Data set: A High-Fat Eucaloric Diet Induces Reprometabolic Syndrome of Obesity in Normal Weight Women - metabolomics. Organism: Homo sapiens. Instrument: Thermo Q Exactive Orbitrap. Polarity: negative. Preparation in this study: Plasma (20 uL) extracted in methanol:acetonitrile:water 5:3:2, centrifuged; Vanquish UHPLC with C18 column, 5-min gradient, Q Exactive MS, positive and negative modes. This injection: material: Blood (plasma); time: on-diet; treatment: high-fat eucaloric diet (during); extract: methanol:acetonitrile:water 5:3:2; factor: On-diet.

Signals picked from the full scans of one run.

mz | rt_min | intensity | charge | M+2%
291.112 | 2.63 | 7.8e4 | - | -
161.913 | 2.63 | 7.2e4 | - | -
371.220 | 2.63 | 7.1e4 | - | -
235.074 | 2.63 | 6.8e4 | - | -
192.088 | 2.63 | 6.2e4 | - | -
141.029 | 2.63 | 5.3e4 | - | -
273.207 | 2.63 | 1.4e5 | - | -
557.497 | 2.64 | 3.5e5 | 1 | -
295.189 | 2.64 | 1.3e5 | - | -
635.475 | 2.64 | 1.1e5 | - | -
702.597 | 2.64 | 8.1e4 | - | -
162.030 | 2.65 | 6.8e4 | - | -
135.894 | 2.66 | 1.1e5 | - | -
587.340 | 2.66 | 7.9e4 | - | -
269.249 | 2.66 | 5.7e4 | - | -
118.003 | 2.66 | 5.3e4 | - | -
136.890 | 2.66 | 2.7e5 | - | -
392.283 | 2.66 | 2.1e5 | - | -
299.223 | 2.66 | 1.9e5 | - | -
321.205 | 2.66 | 1.2e5 | - | -
521.390 | 2.66 | 1.2e5 | - | -
617.482 | 2.66 | 8.9e4 | - | -
184.915 | 2.66 | 8.4e4 | - | -
414.305 | 2.66 | 7.6e4 | - | -
418.344 | 2.66 | 7.2e4 | - | -
93.824 | 2.66 | 6.0e4 | - | -
446.241 | 2.66 | 5.7e4 | - | -
842.591 | 2.66 | 5.6e4 | - | -
85.173 | 2.66 | 5.3e4 | - | -
102.955 | 2.66 | 5.3e4 | - | -
236.094 | 2.67 | 7.3e4 | - | -
661.490 | 2.67 | 6.7e4 | - | -
267.100 | 2.67 | 6.2e4 | - | -
495.318 | 2.67 | 6.1e4 | - | -
671.297 | 2.67 | 5.6e4 | - | -
239.060 | 2.68 | 2.4e5 | - | -
258.100 | 2.68 | 1.0e5 | - | -
116.933 | 2.68 | 4.7e4 | - | -
214.092 | 2.69 | 1.1e5 | - | -
207.088 | 2.69 | 9.9e4 | - | -
215.009 | 2.69 | 9.2e4 | - | -
282.111 | 2.69 | 8.2e4 | - | -
313.079 | 2.69 | 8.0e4 | - | -
267.111 | 2.69 | 7.9e4 | - | -
439.343 | 2.69 | 7.5e4 | - | -
123.038 | 2.69 | 6.8e4 | - | -
340.204 | 2.69 | 6.0e4 | - | -
373.278 | 2.69 | 5.7e4 | - | -
248.080 | 2.69 | 5.5e4 | - | -
465.308 | 2.69 | 5.6e4 | - | -
122.032 | 2.69 | 5.3e4 | - | -
361.236 | 2.72 | 3.1e5 | - | -
69.808 | 2.72 | 2.0e5 | - | -
581.456 | 2.72 | 1.5e5 | - | -
753.626 | 2.72 | 1.4e5 | - | -
509.362 | 2.72 | 1.2e5 | - | -
67.726 | 2.72 | 1.1e5 | - | -
419.151 | 2.72 | 1.1e5 | - | -
337.192 | 2.72 | 9.1e4 | - | -
421.333 | 2.72 | 8.8e4 | - | -
169.061 | 2.72 | 7.0e4 | - | -
125.071 | 2.72 | 6.7e4 | - | -
106.069 | 2.72 | 5.5e4 | - | -
160.934 | 2.72 | 1.9e5 | - | -
463.344 | 2.72 | 1.4e5 | - | -
116.923 | 2.72 | 1.3e5 | - | -
536.381 | 2.72 | 1.2e5 | - | -
157.086 | 2.72 | 7.7e4 | - | -
724.529 | 2.72 | 7.3e4 | - | -
364.211 | 2.72 | 7.0e4 | - | -
141.029 | 2.72 | 6.7e4 | - | -
392.320 | 2.72 | 6.6e4 | - | -
582.378 | 2.72 | 5.1e4 | - | -
205.966 | 2.73 | 8.0e4 | - | -
164.057 | 2.73 | 7.4e4 | - | -
217.854 | 2.73 | 6.0e4 | - | -
149.035 | 2.73 | 5.2e4 | - | -
281.127 | 2.73 | 5.0e4 | - | -
557.458 | 2.73 | 1.5e5 | 1 | -
245.116 | 2.73 | 7.7e4 | - | -
263.105 | 2.73 | 6.2e4 | - | -
742.539 | 2.73 | 5.9e4 | - | -
103.039 | 2.75 | 9.0e4 | - | -
276.100 | 2.75 | 6.7e4 | - | -
615.361 | 2.76 | 5.3e4 | - | -
212.057 | 2.77 | 6.4e4 | - | -
236.094 | 2.77 | 6.3e4 | - | -
238.110 | 2.77 | 6.1e4 | - | -
117.054 | 2.77 | 4.9e4 | - | -
201.906 | 2.77 | 6.0e4 | - | -
340.204 | 2.77 | 4.8e4 | - | -
828.576 | 2.77 | 4.4e4 | - | -
161.913 | 2.78 | 9.3e4 | - | -
129.030 | 2.78 | 6.0e4 | - | -
155.045 | 2.78 | 5.8e4 | - | -
116.923 | 2.79 | 1.3e5 | - | -
571.513 | 2.79 | 9.6e4 | - | -
268.096 | 2.81 | 7.3e4 | - | -
221.104 | 2.81 | 6.5e4 | - | -
240.089 | 2.81 | 6.5e4 | - | -
433.332 | 2.81 | 6.1e4 | - | -
292.132 | 2.81 | 6.0e4 | - | -
148.087 | 2.81 | 5.5e4 | - | -
378.304 | 2.81 | 5.3e4 | - | -
87.839 | 2.82 | 9.0e4 | - | -
375.314 | 2.82 | 8.8e4 | - | -
842.592 | 2.82 | 5.4e4 | - | -
831.675 | 2.82 | 7.1e4 | - | -
205.109 | 2.82 | 6.1e4 | - | -
253.084 | 2.82 | 6.0e4 | - | -
113.071 | 2.83 | 7.2e4 | - | -
136.014 | 2.83 | 7.0e4 | - | -
184.915 | 2.83 | 7.0e4 | - | -
415.307 | 2.83 | 8.4e4 | - | -
495.318 | 2.83 | 5.8e4 | - | -
146.024 | 2.83 | 5.8e4 | - | -
93.824 | 2.83 | 5.4e4 | - | -
258.100 | 2.84 | 8.0e4 | - | -
296.127 | 2.84 | 5.6e4 | - | -
216.853 | 2.85 | 2.8e5 | - | -
587.340 | 2.85 | 1.0e5 | - | -
217.854 | 2.85 | 8.6e4 | - | -
305.198 | 2.85 | 7.1e4 | - | -
141.029 | 2.85 | 7.0e4 | - | -
127.014 | 2.85 | 6.5e4 | - | -
375.262 | 2.85 | 6.5e4 | - | -
826.561 | 2.85 | 6.2e4 | - | -
859.531 | 2.85 | 5.4e4 | - | -
196.072 | 2.85 | 5.4e4 | - | -
403.289 | 2.85 | 5.3e4 | - | -
392.309 | 2.85 | 2.2e5 | - | -
614.359 | 2.85 | 1.7e5 | - | -
403.325 | 2.85 | 1.7e5 | - | -
375.269 | 2.85 | 1.4e5 | - | -
366.268 | 2.85 | 1.3e5 | - | -
702.598 | 2.85 | 1.0e5 | - | -
87.839 | 2.85 | 9.6e4 | - | -
840.533 | 2.85 | 7.7e4 | - | -
178.081 | 2.85 | 5.6e4 | - | -
389.331 | 2.86 | 1.2e5 | - | -
389.343 | 2.86 | 7.7e4 | - | -
890.465 | 2.86 | 7.1e4 | - | -
153.030 | 2.86 | 6.3e4 | - | -
116.923 | 2.86 | 2.0e5 | - | -
205.966 | 2.86 | 5.7e4 | - | -
146.965 | 2.87 | 1.1e5 | - | -
415.322 | 2.88 | 1.1e5 | - | -
215.093 | 2.88 | 9.0e4 | - | -
245.116 | 2.88 | 8.7e4 | - | -
267.111 | 2.88 | 8.4e4 | - | -
124.058 | 2.88 | 8.4e4 | - | -
144.043 | 2.88 | 8.0e4 | - | -
112.039 | 2.88 | 7.8e4 | - | -
220.084 | 2.88 | 7.7e4 | - | -
148.087 | 2.88 | 7.4e4 | - | -
116.923 | 2.89 | 2.8e5 | - | -
840.576 | 2.89 | 9.1e4 | - | -
122.032 | 2.89 | 6.3e4 | - | -
94.979 | 2.89 | 5.9e4 | - | -
375.314 | 2.89 | 5.8e4 | - | -
265.121 | 2.89 | 8.1e4 | - | -
418.344 | 2.89 | 7.9e4 | - | -
168.077 | 2.89 | 7.8e4 | - | -
239.068 | 2.89 | 6.4e4 | - | -
778.563 | 2.91 | 1.3e5 | - | -
795.575 | 2.91 | 1.2e5 | - | -
208.062 | 2.91 | 1.1e5 | - | -
728.552 | 2.91 | 1.0e5 | - | -
140.939 | 2.91 | 1.0e5 | - | -
669.299 | 2.91 | 8.9e4 | - | -
185.070 | 2.91 | 7.8e4 | - | -
162.086 | 2.91 | 7.6e4 | - | -
125.071 | 2.91 | 7.4e4 | - | -
149.054 | 2.91 | 1.1e5 | - | -
613.329 | 2.91 | 4.8e4 | - | -
329.288 | 2.92 | 2.8e5 | - | -
597.369 | 2.92 | 2.7e5 | 1 | -
367.262 | 2.92 | 2.0e5 | - | -
835.534 | 2.92 | 1.8e5 | - | -
701.594 | 2.92 | 1.8e5 | - | -
612.386 | 2.92 | 1.5e5 | - | -
922.491 | 2.92 | 1.2e5 | 1 | -
594.376 | 2.92 | 1.2e5 | - | -
817.580 | 2.92 | 1.1e5 | - | -
792.579 | 2.92 | 1.0e5 | - | -
657.336 | 2.92 | 9.4e4 | - | -
206.068 | 2.92 | 9.3e4 | - | -
97.328 | 2.92 | 8.7e4 | - | -
451.325 | 2.92 | 8.4e4 | - | -
803.564 | 2.92 | 8.3e4 | - | -
116.893 | 2.92 | 8.1e4 | - | -
867.588 | 2.92 | 7.8e4 | - | -
96.066 | 2.92 | 6.5e4 | - | -
85.028 | 2.92 | 6.4e4 | - | -
87.951 | 2.92 | 5.8e4 | - | -
611.330 | 2.92 | 2.2e5 | - | -
473.385 | 2.92 | 2.0e5 | - | -
700.529 | 2.92 | 1.9e5 | - | -
341.270 | 2.92 | 1.3e5 | - | -
779.570 | 2.92 | 1.1e5 | - | -
87.839 | 2.92 | 1.1e5 | - | -
85.173 | 2.92 | 7.7e4 | - | -
309.174 | 2.92 | 6.4e4 | - | -
557.458 | 2.92 | 6.2e4 | - | -
86.062 | 2.92 | 6.1e4 | - | -
769.551 | 2.92 | 5.9e4 | - | -
862.555 | 2.92 | 5.5e4 | - | -
116.923 | 2.93 | 3.5e5 | - | -
93.027 | 2.93 | 1.5e5 | - | -
132.922 | 2.93 | 1.0e5 | - | -
230.068 | 2.93 | 8.8e4 | - | -
248.080 | 2.93 | 8.0e4 | - | -
124.998 | 2.93 | 7.6e4 | - | -
185.027 | 2.93 | 6.7e4 | - | -
742.539 | 2.93 | 6.0e4 | - | -
751.548 | 2.94 | 1.3e5 | 1 | -
116.933 | 2.94 | 1.3e5 | - | -
84.019 | 2.94 | 1.2e5 | - | -
94.979 | 2.94 | 7.9e4 | - | -
392.320 | 2.94 | 7.3e4 | - | -
818.590 | 2.94 | 7.3e4 | - | -
414.305 | 2.94 | 7.0e4 | - | -
785.670 | 2.94 | 1.1e5 | - | -
551.363 | 2.94 | 8.3e4 | - | -
298.156 | 2.94 | 7.6e4 | - | -
116.962 | 2.94 | 7.4e4 | - | -
242.176 | 2.96 | 2.6e5 | - | -
157.122 | 2.96 | 2.3e5 | - | -
110.043 | 2.96 | 2.0e5 | - | -
117.931 | 2.96 | 7.7e4 | - | -
251.105 | 2.97 | 3.6e5 | - | -
215.105 | 2.97 | 3.3e5 | - | -
149.082 | 2.97 | 3.1e5 | - | -
67.029 | 2.97 | 3.1e5 | - | -
191.093 | 2.97 | 3.0e5 | - | -
176.093 | 2.97 | 2.9e5 | - | -
135.055 | 2.97 | 2.9e5 | - | -
115.029 | 2.97 | 2.9e5 | - | -
218.104 | 2.97 | 2.7e5 | - | -
122.071 | 2.97 | 2.6e5 | - | -
214.109 | 2.97 | 2.5e5 | - | -
203.093 | 2.97 | 2.4e5 | - | -
117.044 | 2.97 | 2.4e5 | - | -
202.109 | 2.97 | 2.2e5 | - | -
175.098 | 2.97 | 2.1e5 | - | -
253.121 | 2.97 | 2.0e5 | - | -
180.077 | 2.97 | 2.0e5 | - | -
151.050 | 2.97 | 2.0e5 | - | -
123.066 | 2.97 | 2.0e5 | - | -
176.082 | 2.97 | 1.7e5 | - | -
219.088 | 2.97 | 1.6e5 | - | -
203.104 | 2.97 | 1.6e5 | - | -
269.116 | 2.97 | 1.5e5 | - | -
176.046 | 2.97 | 1.4e5 | - | -
199.098 | 2.97 | 1.4e5 | - | -
94.028 | 2.97 | 1.4e5 | - | -
270.111 | 2.97 | 1.4e5 | - | -
160.087 | 2.97 | 1.4e5 | - | -
129.045 | 2.97 | 1.4e5 | - | -
292.132 | 2.97 | 1.3e5 | - | -
152.082 | 2.97 | 1.2e5 | - | -
265.121 | 2.97 | 1.2e5 | - | -
246.100 | 2.97 | 1.1e5 | - | -
236.094 | 2.97 | 1.1e5 | - | -
189.041 | 2.97 | 1.1e5 | - | -
75.007 | 2.97 | 1.0e5 | - | -
224.069 | 2.97 | 9.7e4 | - | -
294.111 | 2.97 | 9.4e4 | - | -
303.111 | 2.97 | 9.0e4 | - | -
141.066 | 2.97 | 9.0e4 | - | -
127.014 | 2.97 | 9.0e4 | - | -
228.108 | 2.97 | 8.6e4 | - | -
176.065 | 2.97 | 7.5e4 | - | -
116.923 | 2.97 | 3.5e5 | - | -
178.061 | 2.97 | 3.0e5 | - | -
224.094 | 2.97 | 2.9e5 | - | -
201.078 | 2.97 | 2.8e5 | - | -
137.034 | 2.97 | 2.8e5 | - | -
176.057 | 2.97 | 2.8e5 | - | -
197.083 | 2.97 | 2.6e5 | - | -
164.082 | 2.97 | 2.5e5 | - | -
81.044 | 2.97 | 2.5e5 | - | -
79.029 | 2.97 | 2.4e5 | - | -
230.105 | 2.97 | 2.4e5 | - | -
151.061 | 2.97 | 2.2e5 | - | -
179.057 | 2.97 | 2.1e5 | - | -
226.109 | 2.97 | 2.1e5 | - | -
174.066 | 2.97 | 2.0e5 | - | -
193.072 | 2.97 | 2.0e5 | - | -
280.132 | 2.97 | 1.9e5 | - | -
170.071 | 2.97 | 1.9e5 | - | -
257.116 | 2.97 | 1.7e5 | - | -
195.067 | 2.97 | 1.7e5 | - | -
154.061 | 2.97 | 1.6e5 | - | -
229.121 | 2.97 | 1.6e5 | - | -
110.071 | 2.97 | 1.6e5 | - | -
93.044 | 2.97 | 1.5e5 | - | -
215.093 | 2.97 | 1.5e5 | - | -
203.057 | 2.97 | 1.5e5 | - | -
65.059 | 2.97 | 1.5e5 | - | -
268.132 | 2.97 | 1.4e5 | - | -
192.088 | 2.97 | 1.3e5 | - | -
263.105 | 2.97 | 1.3e5 | - | -
213.078 | 2.97 | 1.3e5 | - | -
190.109 | 2.97 | 1.3e5 | - | -
207.088 | 2.97 | 1.2e5 | - | -
137.082 | 2.97 | 1.1e5 | - | -
319.143 | 2.97 | 1.1e5 | - | -
190.061 | 2.97 | 1.1e5 | - | -
147.055 | 2.97 | 1.1e5 | - | -
256.132 | 2.97 | 1.0e5 | - | -
169.061 | 2.97 | 1.0e5 | - | -
296.127 | 2.97 | 9.3e4 | - | -
203.068 | 2.97 | 8.9e4 | - | -
155.045 | 2.97 | 6.3e4 | - | -
337.236 | 2.98 | 3.5e5 | - | -
533.455 | 2.98 | 2.2e5 | - | -
232.084 | 2.98 | 1.3e5 | - | -
244.084 | 2.98 | 1.3e5 | - | -
178.072 | 2.98 | 1.3e5 | - | -
320.271 | 2.98 | 1.1e5 | - | -
137.071 | 2.98 | 1.1e5 | - | -
194.049 | 2.98 | 1.1e5 | - | -
374.282 | 2.98 | 9.9e4 | - | -
284.127 | 2.98 | 9.5e4 | - | -
185.027 | 2.98 | 8.3e4 | - | -
309.122 | 2.98 | 8.3e4 | - | -
834.530 | 2.98 | 3.5e5 | - | -
65.060 | 2.98 | 3.3e5 | - | -
315.254 | 2.98 | 2.9e5 | - | -
729.626 | 2.98 | 2.7e5 | - | -
750.545 | 2.98 | 2.7e5 | - | -
794.572 | 2.98 | 2.2e5 | - | -
861.550 | 2.98 | 1.9e5 | - | -
573.453 | 2.98 | 1.7e5 | - | -
807.604 | 2.98 | 1.6e5 | - | -
447.348 | 2.98 | 1.4e5 | - | -
495.318 | 2.98 | 1.3e5 | - | -
340.204 | 2.98 | 1.1e5 | - | -
85.172 | 2.98 | 1.0e5 | - | -
724.529 | 2.98 | 9.7e4 | - | -
265.148 | 2.99 | 3.1e5 | - | -
593.373 | 2.99 | 2.4e5 | - | -
222.078 | 2.99 | 2.1e5 | - | -
748.529 | 2.99 | 2.0e5 | 1 | -
231.100 | 2.99 | 1.8e5 | - | -
242.105 | 2.99 | 1.6e5 | - | -
240.089 | 2.99 | 1.3e5 | - | -
208.062 | 2.99 | 1.2e5 | - | -
280.095 | 2.99 | 1.2e5 | - | -
238.110 | 2.99 | 1.2e5 | - | -
293.180 | 2.99 | 8.6e4 | - | -
279.233 | 2.99 | 7.9e4 | - | -
742.539 | 2.99 | 6.5e4 | - | -
559.471 | 2.99 | 1.1e5 | - | -
363.252 | 3.01 | 2.5e5 | - | -
115.075 | 3.01 | 8.8e4 | - | -
792.578 | 3.01 | 8.6e4 | - | -
393.313 | 3.01 | 7.7e4 | - | -
415.308 | 3.01 | 7.3e4 | - | -
70.312 | 3.01 | 3.0e5 | - | -
67.950 | 3.01 | 1.8e5 | - | -
379.297 | 3.01 | 1.4e5 | - | -
449.364 | 3.01 | 8.3e4 | - | -
585.488 | 3.02 | 1.8e5 | - | -
341.270 | 3.02 | 1.6e5 | - | -
317.226 | 3.02 | 1.4e5 | - | -
84.019 | 3.02 | 1.5e5 | - | -
94.040 | 3.03 | 3.4e5 | - | -
140.045 | 3.03 | 3.0e5 | - | -
755.642 | 3.03 | 2.2e5 | 1 | -
886.554 | 3.03 | 2.2e5 | - | -
87.839 | 3.03 | 1.2e5 | - | -
84.021 | 3.03 | 1.1e5 | - | -
253.104 | 3.03 | 1.1e5 | - | -
133.943 | 3.03 | 1.1e5 | - | -
273.111 | 3.03 | 9.3e4 | - | -
323.138 | 3.03 | 8.8e4 | - | -
206.076 | 3.03 | 8.7e4 | - | -
132.030 | 3.03 | 8.2e4 | - | -
149.035 | 3.03 | 7.9e4 | - | -
277.095 | 3.03 | 7.7e4 | - | -
139.050 | 3.03 | 1.7e5 | - | -
164.057 | 3.03 | 1.6e5 | - | -
85.173 | 3.03 | 7.7e4 | - | -
164.065 | 3.04 | 1.7e5 | - | -
172.051 | 3.04 | 1.7e5 | - | -
131.060 | 3.04 | 1.5e5 | - | -
217.073 | 3.04 | 1.4e5 | - | -
332.138 | 3.04 | 1.4e5 | - | -
145.038 | 3.04 | 1.0e5 | - | -
100.003 | 3.04 | 1.0e5 | - | -
141.029 | 3.04 | 9.0e4 | - | -
168.077 | 3.04 | 8.4e4 | - | -
148.087 | 3.04 | 8.3e4 | - | -
262.085 | 3.04 | 8.3e4 | - | -
127.014 | 3.04 | 8.2e4 | - | -
231.088 | 3.04 | 8.2e4 | - | -
124.998 | 3.04 | 8.0e4 | - | -
124.058 | 3.04 | 7.6e4 | - | -
